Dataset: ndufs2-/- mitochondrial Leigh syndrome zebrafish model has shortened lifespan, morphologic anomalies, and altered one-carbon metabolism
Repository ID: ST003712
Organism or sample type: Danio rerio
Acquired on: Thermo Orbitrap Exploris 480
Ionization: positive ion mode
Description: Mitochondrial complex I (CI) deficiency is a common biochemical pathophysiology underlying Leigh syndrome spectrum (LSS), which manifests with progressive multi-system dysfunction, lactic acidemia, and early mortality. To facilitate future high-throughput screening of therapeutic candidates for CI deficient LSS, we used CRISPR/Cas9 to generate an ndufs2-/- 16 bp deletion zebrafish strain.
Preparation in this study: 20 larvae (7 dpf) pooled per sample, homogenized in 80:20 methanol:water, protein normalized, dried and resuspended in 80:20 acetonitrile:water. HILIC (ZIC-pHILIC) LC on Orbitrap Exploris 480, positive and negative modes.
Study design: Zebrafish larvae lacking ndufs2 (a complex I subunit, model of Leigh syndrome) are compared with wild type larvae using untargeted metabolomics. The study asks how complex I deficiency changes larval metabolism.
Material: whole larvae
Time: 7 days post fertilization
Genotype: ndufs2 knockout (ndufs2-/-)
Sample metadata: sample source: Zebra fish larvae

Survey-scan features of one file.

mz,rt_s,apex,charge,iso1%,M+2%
122.081,744,1.4e7,-,-,-
323.081,744,8.3e6,1,4,2
304.067,744,7.0e6,1,12,2
194.045,744,3.6e6,1,10,-
276.072,744,3.2e6,1,11,-
212.056,744,2.9e6,1,8,-
258.061,744,2.0e6,1,9,-
286.056,744,1.8e6,1,9,-
130.086,745,5.5e6,-,-,-
468.183,747,2.9e6,1,19,-
147.113,748,5.1e7,-,-,-
84.081,748,4.7e6,-,-,-
147.113,751,9.7e7,1,8,-
130.087,751,2.3e7,-,-,-
130.086,754,2.9e7,-,-,-
147.113,755,1.2e8,1,7,-
212.096,755,1.4e7,1,7,4
358.201,755,2.0e6,1,14,5
114.066,757,5.5e6,-,-,-
147.113,758,1.2e8,1,6,-
84.081,758,7.9e6,1,6,-
131.090,758,1.8e6,1,8,-
122.081,761,9.8e6,-,-,-
147.113,762,8.8e7,1,8,-
130.086,765,1.4e7,-,-,-
147.113,767,4.2e7,1,13,-
175.119,770,1.9e7,-,-,-
122.081,772,8.8e6,-,-,-
175.119,774,4.2e7,-,-,-
118.086,778,4.2e6,-,-,-
175.119,781,5.3e7,1,6,-
175.119,785,4.9e7,1,0,-
176.123,787,3.3e6,-,-,-
170.129,788,1.8e6,-,-,-
189.135,795,2.5e6,-,-,-
122.081,797,8.2e6,-,-,-
122.081,804,7.4e6,-,-,-
189.135,805,4.6e6,1,8,-
122.081,808,7.1e6,-,-,-
189.135,808,4.2e6,-,-,-
